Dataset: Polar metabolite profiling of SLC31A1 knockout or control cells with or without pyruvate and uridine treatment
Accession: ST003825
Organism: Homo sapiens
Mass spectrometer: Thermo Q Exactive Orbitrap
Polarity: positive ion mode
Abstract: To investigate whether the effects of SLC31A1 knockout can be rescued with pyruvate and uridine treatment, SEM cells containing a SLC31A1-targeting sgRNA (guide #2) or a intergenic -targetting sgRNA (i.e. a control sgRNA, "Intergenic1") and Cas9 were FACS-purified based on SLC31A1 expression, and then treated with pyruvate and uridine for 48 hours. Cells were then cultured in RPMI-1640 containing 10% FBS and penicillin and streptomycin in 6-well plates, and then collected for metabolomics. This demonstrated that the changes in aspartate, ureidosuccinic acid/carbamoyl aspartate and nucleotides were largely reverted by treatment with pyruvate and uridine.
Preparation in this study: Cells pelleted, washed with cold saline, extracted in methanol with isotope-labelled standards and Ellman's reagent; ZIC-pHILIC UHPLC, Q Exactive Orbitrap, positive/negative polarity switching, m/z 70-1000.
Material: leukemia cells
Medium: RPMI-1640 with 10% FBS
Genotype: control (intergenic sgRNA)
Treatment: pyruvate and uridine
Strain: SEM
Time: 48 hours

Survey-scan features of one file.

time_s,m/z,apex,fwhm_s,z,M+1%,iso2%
471,159.185,5.8e4,39,-,-,-
471,313.102,4.7e4,19,-,-,-
471,340.122,4.3e4,9,-,-,-
472,216.050,2.9e5,16,-,-,-
472,326.088,2.1e5,12,-,-,-
472,163.071,1.7e5,16,-,-,-
472,221.065,1.7e5,12,-,-,-
472,349.086,1.1e5,28,-,-,-
472,154.044,1.0e5,18,-,-,-
472,323.079,7.7e4,38,-,-,-
472,347.107,6.3e4,33,-,-,-
472,721.500,5.3e4,13,-,-,-
474,331.043,2.6e5,13,-,-,-
474,362.107,1.7e5,48,-,-,-
474,500.105,1.6e5,15,-,-,-
474,332.060,1.2e5,18,-,-,-
474,264.107,1.0e5,45,-,-,-
474,384.091,6.4e4,10,-,-,-
474,304.084,5.9e4,7,-,-,-
475,385.127,3.1e5,15,1,22,-
475,149.027,2.3e5,13,-,-,-
475,247.128,1.5e5,16,-,-,-
475,160.024,1.4e5,36,-,-,-
475,178.123,1.1e5,27,-,-,-
475,333.059,9.8e4,19,-,-,-
475,400.123,9.6e4,6,-,-,-
475,305.001,7.9e4,10,-,-,-
475,322.112,6.9e4,63,-,-,-
477,319.004,3.3e5,16,-,-,-
477,363.091,2.8e5,18,-,-,-
477,271.092,2.7e5,19,-,-,-
477,260.076,2.6e5,72,-,-,-
477,239.066,2.4e5,56,-,-,-
477,195.061,2.3e5,40,-,-,-
477,471.112,1.3e5,12,-,-,-
477,297.097,1.2e5,9,-,-,-
477,319.022,8.9e4,6,-,-,-
477,554.131,8.1e4,16,-,-,-
477,171.040,6.8e4,69,-,-,-
477,272.087,6.7e4,34,-,-,-
477,287.087,6.5e4,42,-,-,-
477,279.118,5.2e4,6,-,-,-
478,810.127,2.6e5,15,1,23,-
478,366.114,2.2e5,9,-,-,-
478,139.039,1.9e5,34,-,-,-
478,302.052,1.4e5,7,-,-,-
478,146.045,1.2e5,42,-,-,-
478,274.079,5.6e4,7,-,-,-
478,125.023,5.5e4,24,-,-,-
480,185.044,2.6e5,31,-,-,-
480,180.087,1.7e5,18,-,-,-
480,494.150,1.5e5,15,-,-,-
480,193.047,1.5e5,21,-,-,-
480,413.063,1.1e5,15,-,-,-
480,582.127,9.9e4,25,-,-,-
480,328.103,8.3e4,15,-,-,-
480,356.107,8.2e4,39,-,-,-
480,285.013,7.2e4,6,-,-,-
480,158.045,6.9e4,76,-,-,-
480,368.117,5.8e4,16,-,-,-
481,244.081,3.9e5,16,-,-,-
481,566.132,3.3e5,13,-,-,-
481,336.052,3.3e5,9,-,-,-
481,430.089,3.2e5,59,-,-,-
481,446.052,2.9e5,9,-,-,-
481,444.055,2.5e5,9,-,-,-
481,258.060,2.4e5,45,-,-,-
481,342.043,2.3e5,9,-,-,-
481,707.069,2.1e5,10,-,-,-
481,206.102,1.9e5,25,-,-,-
481,179.040,1.9e5,7,-,-,-
481,173.021,1.8e5,12,-,-,-
481,501.053,1.8e5,7,-,-,-
481,177.043,1.8e5,9,-,-,-
481,499.055,1.7e5,9,-,-,-
481,285.046,1.6e5,7,-,-,-
481,448.049,1.6e5,7,-,-,-
481,227.102,1.5e5,24,-,-,-
481,98.984,1.5e5,10,-,-,-
481,497.058,1.3e5,7,-,-,-
481,273.071,1.2e5,48,-,-,-
481,283.049,1.2e5,6,-,-,-
481,245.113,1.2e5,24,-,-,-
481,393.048,1.2e5,7,-,-,-
481,320.096,1.1e5,43,-,-,-
481,127.050,1.1e5,57,-,-,-
481,391.051,1.1e5,9,-,-,-
481,442.058,9.7e4,6,-,-,-
481,287.043,9.7e4,6,-,-,-
481,721.049,9.6e4,7,-,-,-
481,544.151,9.4e4,7,-,-,-
481,297.068,9.2e4,28,-,-,-
481,572.143,9.1e4,28,-,-,-
481,264.088,7.8e4,24,-,-,-
481,256.045,7.6e4,40,-,-,-
481,181.061,7.5e4,25,-,-,-
481,374.106,7.3e4,49,-,-,-
481,491.101,7.0e4,31,-,-,-
481,399.087,6.7e4,18,-,-,-
481,760.575,5.8e4,33,-,-,-
483,210.061,3.5e5,25,-,-,-
483,190.071,2.9e5,48,-,-,-
483,232.042,2.7e5,25,-,-,-
483,142.050,2.7e5,27,-,-,-
483,602.155,1.1e5,30,-,-,-
483,143.045,8.4e4,46,-,-,-
483,140.034,7.3e4,45,-,-,-
483,311.107,7.0e4,24,-,-,-
484,192.059,3.6e5,19,-,-,-
484,304.065,3.5e5,21,-,-,-
484,291.051,2.8e5,13,-,-,-
484,246.061,2.6e5,70,-,-,-
484,315.080,2.5e5,21,-,-,-
484,218.066,2.1e5,33,-,-,-
484,160.060,2.1e5,31,-,-,-
484,174.076,2.0e5,87,-,-,-
484,209.077,1.8e5,49,-,-,-
484,214.032,1.5e5,27,-,-,-
484,305.097,1.5e5,40,-,-,-
484,407.080,1.5e5,33,-,-,-
484,336.072,1.4e5,19,-,-,-
484,482.093,1.3e5,13,-,-,-
484,405.112,1.2e5,43,-,-,-
484,331.064,6.7e4,26,-,-,-
484,358.054,6.5e4,15,-,-,-
484,271.043,5.4e4,9,-,-,-
486,192.057,3.1e5,27,-,-,-
486,410.071,2.8e5,13,-,-,-
486,147.029,1.7e5,9,-,-,-
486,333.080,1.6e5,19,-,-,-
486,200.055,1.3e5,54,-,-,-
486,313.033,1.3e5,16,-,-,-
486,287.075,1.2e5,18,-,-,-
486,124.039,1.2e5,43,-,-,-
486,242.066,1.2e5,39,-,-,-
486,334.112,1.1e5,54,-,-,-
486,376.133,1.1e5,60,-,-,-
486,335.096,1.1e5,57,-,-,-
486,304.113,1.1e5,34,-,-,-
486,387.088,9.9e4,63,-,-,-
486,364.067,8.1e4,6,-,-,-
486,284.097,8.0e4,43,-,-,-
486,261.071,7.9e4,27,-,-,-
486,378.101,7.7e4,49,-,-,-
486,290.098,7.7e4,15,-,-,-
486,203.074,7.4e4,19,-,-,-
487,216.086,3.1e5,24,-,-,-
487,308.077,2.1e5,15,-,-,-
487,409.075,7.9e4,7,-,-,-
487,567.135,7.7e4,16,-,-,-
487,211.071,6.7e4,6,-,-,-
489,106.086,1.9e5,28,-,-,-
489,273.058,1.3e5,24,-,-,-
489,352.122,8.7e4,85,-,-,-
489,172.116,6.9e4,33,-,-,-
489,292.065,6.7e4,33,-,-,-
489,429.061,5.8e4,8,-,-,-
490,321.091,3.9e5,40,-,-,-
490,259.092,2.1e5,22,-,-,-
490,319.123,9.8e4,14,-,-,-
490,246.108,6.5e4,12,-,-,-
490,354.101,6.3e4,15,-,-,-
490,343.112,5.3e4,17,-,-,-
490,406.096,4.8e4,8,-,-,-
492,263.087,2.1e5,23,-,-,-
492,666.129,1.5e5,11,-,-,-
492,316.063,1.4e5,65,-,-,-
492,291.081,9.4e4,45,-,-,-
492,285.071,8.8e4,79,-,-,-
492,279.090,6.7e4,28,-,-,-
492,516.118,6.0e4,17,-,-,-
492,266.106,5.9e4,14,-,-,-
492,221.085,5.8e4,21,-,-,-
492,144.029,5.0e4,9,-,-,-
493,141.999,3.8e5,15,-,-,-
493,238.092,2.9e5,21,-,-,-
493,303.068,1.3e5,28,-,-,-
493,203.056,1.2e5,25,-,-,-
493,123.988,1.0e5,15,-,-,-
493,227.066,9.6e4,66,-,-,-
493,456.070,6.8e4,37,-,-,-
493,317.085,5.9e4,33,-,-,-
493,118.050,5.0e4,11,-,-,-
495,270.108,9.3e4,23,-,-,-
495,329.097,7.4e4,14,-,-,-
495,317.047,6.4e4,18,-,-,-
495,434.096,5.1e4,21,-,-,-
496,247.140,2.8e5,15,-,-,-
496,347.057,2.5e5,23,-,-,-
496,166.090,2.0e5,27,-,-,-
496,340.076,1.2e5,11,-,-,-
496,396.111,1.2e5,54,-,-,-
496,366.137,1.0e5,96,-,-,-
496,228.050,8.2e4,21,-,-,-
496,628.130,7.0e4,24,-,-,-
496,318.117,6.5e4,12,-,-,-
496,233.113,5.8e4,30,-,-,-
496,217.070,4.4e4,9,-,-,-
498,314.084,8.8e4,12,-,-,-
498,384.102,8.2e4,17,-,-,-
